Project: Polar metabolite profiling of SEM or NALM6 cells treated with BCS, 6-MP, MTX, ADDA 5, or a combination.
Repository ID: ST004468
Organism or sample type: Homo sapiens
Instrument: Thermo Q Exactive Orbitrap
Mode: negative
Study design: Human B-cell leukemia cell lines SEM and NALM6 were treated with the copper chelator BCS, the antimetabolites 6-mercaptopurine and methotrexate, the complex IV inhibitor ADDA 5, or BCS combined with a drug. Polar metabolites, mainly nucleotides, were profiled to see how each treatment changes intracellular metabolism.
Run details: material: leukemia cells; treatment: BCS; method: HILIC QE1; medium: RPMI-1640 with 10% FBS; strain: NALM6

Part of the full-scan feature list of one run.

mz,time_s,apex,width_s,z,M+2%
192.051,593,6.7e5,6,-,-
140.035,593,6.6e5,23,-,-
74.025,593,6.5e5,10,-,-
172.958,593,6.4e5,8,-,-
209.030,593,6.2e5,10,-,-
113.025,593,6.1e5,8,-,-
171.007,593,5.9e5,6,-,-
161.009,593,5.4e5,8,-,-
83.014,593,5.4e5,10,-,-
141.019,593,5.2e5,11,-,-
200.998,593,5.1e5,26,-,-
168.013,593,5.0e5,21,-,-
146.010,593,4.9e5,6,-,-
78.959,593,4.9e5,6,-,-
321.028,593,4.9e5,4,-,-
119.035,593,4.9e5,6,-,-
76.970,593,4.9e5,6,-,-
293.176,593,4.9e5,7,1,-
71.014,593,4.7e5,10,-,-
118.015,593,4.6e5,6,-,-
366.069,593,4.6e5,3,-,-
277.057,593,4.5e5,5,-,-
198.004,593,4.3e5,13,-,-
112.988,593,4.1e5,10,-,-
121.041,593,4.0e5,23,-,-
409.100,593,4.0e5,6,-,-
109.041,594,1.1e6,24,-,-
129.031,594,7.1e5,10,-,-
138.986,594,6.3e5,24,-,-
152.035,594,4.8e5,15,-,-
197.003,594,4.7e5,24,-,-
174.017,596,2.6e6,15,-,-
198.990,596,2.4e6,26,1,6
88.004,596,1.4e6,10,-,-
255.233,596,1.3e6,5,1,-
366.971,596,1.0e6,13,-,-
180.028,596,6.5e5,8,-,-
85.004,596,6.1e5,10,-,-
283.265,596,4.5e5,8,-,-
168.984,596,4.3e5,26,-,-
534.971,600,4.2e5,3,1,-
437.019,601,3.8e6,4,1,3
578.960,601,2.6e6,4,-,-
456.994,601,2.1e6,3,1,22
379.033,601,1.6e6,6,1,-
307.048,601,1.4e6,6,-,-
565.049,601,1.4e6,3,1,-
279.053,601,1.2e6,5,-,-
228.997,601,1.1e6,3,-,-
255.233,601,1.0e6,3,-,-
227.961,601,1.0e6,4,-,-
427.959,601,6.8e5,4,-,-
319.044,601,5.4e5,3,-,-
153.031,601,5.4e5,26,-,-
322.981,601,4.5e5,12,-,-
438.983,601,4.1e5,10,-,-
94.981,603,4.3e6,6,-,-
111.009,603,3.1e6,16,-,-
88.988,603,2.3e6,13,-,-
117.019,603,2.1e6,23,-,-
135.025,603,2.0e6,11,-,-
103.004,603,1.8e6,23,-,-
89.025,603,1.6e6,13,-,-
72.993,603,1.5e6,10,-,-
80.965,603,1.3e6,11,-,-
85.030,603,9.1e5,10,-,-
83.014,603,5.2e5,11,-,-
89.006,603,4.9e5,8,-,-
71.014,603,4.3e5,11,-,-
161.009,603,4.1e5,11,-,-
415.038,604,7.9e5,14,1,-
85.004,606,7.3e5,10,-,-
426.022,607,5.0e6,7,1,2
263.476,607,4.4e6,8,2,-
255.233,607,1.2e6,3,1,-
565.049,607,8.1e5,7,-,-
392.904,607,6.6e5,7,1,14
559.909,607,6.1e5,4,1,-
507.994,607,5.6e5,8,1,-
283.265,607,5.6e5,5,-,-
284.979,607,5.4e5,3,2,-
367.487,607,5.3e5,3,2,-
279.451,607,5.2e5,9,-,-
139.023,607,4.6e5,15,-,-
134.048,609,1.8e6,10,1,-
135.026,609,1.3e6,7,-,-
735.981,609,1.2e6,10,-,-
78.959,609,7.8e5,11,-,-
426.955,611,6.2e6,3,1,8
306.986,611,6.2e6,3,1,10
351.038,611,4.6e6,3,1,-
106.996,611,3.7e6,7,-,-
527.958,611,3.5e6,3,1,13
456.994,611,3.4e6,3,-,-
138.020,611,3.3e6,15,-,-
407.028,611,3.2e6,3,1,-
307.048,611,2.8e6,3,1,20
379.033,611,2.7e6,3,1,-
578.960,611,2.6e6,3,1,17
123.999,611,2.2e6,8,-,-
279.053,611,2.2e6,3,1,9
302.052,611,2.1e6,3,1,5
458.041,611,1.6e6,3,1,-
392.016,611,1.6e6,3,-,-
382.966,611,1.3e6,3,1,8
365.084,611,1.2e6,3,1,-
350.042,611,1.1e6,3,-,-
332.063,611,1.0e6,3,-,-
157.012,611,9.9e5,21,-,-
406.032,611,8.7e5,3,-,-
362.052,611,8.5e5,4,1,-
185.009,611,7.6e5,5,-,-
239.004,611,7.4e5,3,-,-
335.017,611,7.3e5,4,1,24
381.981,611,7.3e5,3,-,-
192.964,611,7.2e5,7,-,-
576.031,611,6.6e5,4,-,-
602.989,611,6.6e5,3,-,-
264.474,611,6.5e5,7,-,-
310.989,611,6.2e5,3,-,-
306.052,611,6.1e5,3,-,-
278.057,611,5.8e5,4,-,-
324.019,611,5.7e5,3,-,-
141.019,611,5.5e5,7,-,-
280.029,611,5.5e5,4,-,-
156.030,611,5.3e5,10,-,-
321.028,611,5.2e5,4,-,-
378.037,611,5.2e5,3,-,-
409.100,611,5.0e5,4,-,-
161.026,611,4.7e5,15,-,-
319.044,611,4.7e5,4,-,-
391.033,611,4.6e5,3,-,-
549.970,611,4.5e5,3,-,-
276.988,611,4.2e5,3,-,-
75.009,617,6.9e6,7,-,-
357.971,617,3.4e6,7,1,9
191.020,617,1.7e6,7,-,-
415.038,617,1.4e6,5,1,-
188.020,617,1.1e6,5,-,-
166.015,617,1.1e6,7,1,-
158.010,617,1.0e6,7,-,-
157.026,617,7.8e5,20,-,-
100.041,617,6.0e5,7,-,-
98.025,617,5.2e5,21,-,-
83.025,617,4.8e5,5,-,-
86.025,617,4.6e5,23,-,-
155.000,617,4.3e5,7,-,-
114.020,619,5.9e5,18,-,-
335.074,619,4.3e5,17,-,-
174.017,622,1.4e6,7,-,-
73.017,622,1.2e6,7,-,-
103.004,622,1.1e6,13,-,-
144.007,622,5.3e5,7,-,-
180.028,622,4.6e5,7,-,-
128.012,622,4.5e5,7,-,-
100.017,622,4.1e5,7,-,-
105.019,624,6.5e6,10,-,-
135.035,625,5.1e5,8,-,-
201.052,625,4.9e5,15,-,-
341.073,627,4.6e5,8,1,-
135.025,627,5.2e5,11,-,-
127.004,629,3.3e6,13,-,-
206.031,629,1.1e6,16,-,-
188.020,629,9.6e5,29,-,-
255.233,633,6.6e5,5,-,-
334.011,634,3.2e6,3,-,-
404.028,634,2.4e6,4,1,-
422.040,634,2.1e6,7,-,-
246.991,634,1.7e6,3,1,-
149.009,634,9.7e5,15,-,-
351.038,634,8.7e5,4,-,-
263.022,634,7.8e5,3,1,-
334.023,634,7.6e5,4,1,8
155.000,634,6.7e5,20,-,-
403.032,634,6.0e5,4,-,-
421.043,634,5.9e5,5,-,-
261.949,634,5.8e5,3,-,-
316.012,634,5.2e5,3,-,-
184.986,634,4.4e5,13,-,-
245.994,634,4.3e5,5,1,24
319.012,634,4.2e5,4,-,-
105.019,638,2.5e6,6,-,-
127.004,640,3.1e6,6,-,-
137.036,640,5.6e5,7,-,-
172.958,640,5.5e5,36,-,-
335.074,640,5.4e5,7,1,-
174.017,642,2.2e6,7,-,-
103.004,642,1.7e6,7,-,-
199.983,642,1.3e6,15,-,-
85.004,642,6.8e5,8,-,-
168.013,642,4.6e5,13,-,-
152.036,642,4.2e5,15,-,-
128.012,642,4.2e5,7,-,-
183.013,642,4.0e5,15,-,-
337.023,645,1.2e6,10,-,-
237.026,645,4.1e5,5,-,-
127.999,647,2.9e6,29,1,-
441.051,647,8.4e5,7,1,-
137.035,647,6.5e5,7,-,-
200.998,647,4.2e5,15,-,-
